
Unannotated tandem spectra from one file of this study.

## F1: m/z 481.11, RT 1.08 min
   Product m/z    rel_int [%]
-----------------------------
        215.54            100
        215.51             27
        313.09             24
        101.02             19
        161.05             18
        140.98             17
        240.70             17
        107.22             17
        298.96             17
        100.61             16

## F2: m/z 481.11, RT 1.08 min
   Product m/z    rel_int [%]
-----------------------------
        221.30            100
         67.26             77
        109.41             71
         77.45             70
        449.92             70
        199.51             70
         55.67             68
         61.57             66
         68.69             65
         93.07             63
        148.40             62
         76.84             61
         57.09             59

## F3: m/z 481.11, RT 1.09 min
   Product m/z    rel_int [%]
-----------------------------
         68.00            100
        292.00             96
         90.06             88
        117.16             88
         56.18             87
        291.96             82
         61.90             69

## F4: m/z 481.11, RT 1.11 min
   Product m/z    rel_int [%]
-----------------------------
        199.80            100
        116.66             99
         66.30             99
         81.47             98
         72.64             97
        203.43             94
         86.39             91

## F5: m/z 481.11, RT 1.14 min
   Product m/z    rel_int [%]
-----------------------------
        221.31            100
        324.29             76
         66.74             75
         61.07             73
         58.36             73
        162.71             72
         75.49             61

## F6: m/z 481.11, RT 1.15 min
   Product m/z    rel_int [%]
-----------------------------
        379.28            100
        102.68             97

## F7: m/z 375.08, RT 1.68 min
   Product m/z    rel_int [%]
-----------------------------
        145.03            100
        177.05             70
        117.03             35
        121.03             26
        221.29             26
        174.52             24
        122.98             24
        366.06             22
         90.53             21
         57.51             20
         80.81             19
         50.85             18

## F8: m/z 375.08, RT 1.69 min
   Product m/z    rel_int [%]
-----------------------------
        177.05            100
        145.03              7
        221.30              5
        311.95              5
        196.85              5
         76.77              5
        226.98              4
         79.94              4
        179.15              4
         63.36              4
        136.75              4
         70.18              4

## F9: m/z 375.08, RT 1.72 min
   Product m/z    rel_int [%]
-----------------------------
        177.05            100
        251.48              9
        103.97              8
        120.79              8
         54.85              7
         71.01              7
         63.89              7
         73.12              7
         65.96              7
         52.86              6

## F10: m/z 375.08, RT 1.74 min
   Product m/z    rel_int [%]
-----------------------------
        177.05            100
        221.30             31
         60.59             17
        337.23             15
        119.00             15
        136.47             15
         57.29             12

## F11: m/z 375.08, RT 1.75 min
   Product m/z    rel_int [%]
-----------------------------
        216.42            100
        177.05             95
        230.98             18
         53.14             16
         88.35             15
        132.16             14
         55.52             14
        101.68             14
         80.25             13

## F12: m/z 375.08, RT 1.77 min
   Product m/z    rel_int [%]
-----------------------------
        116.58            100
        100.56             92
        221.29             90
        121.83             88
         92.38             87
        328.27             86
         51.58             83
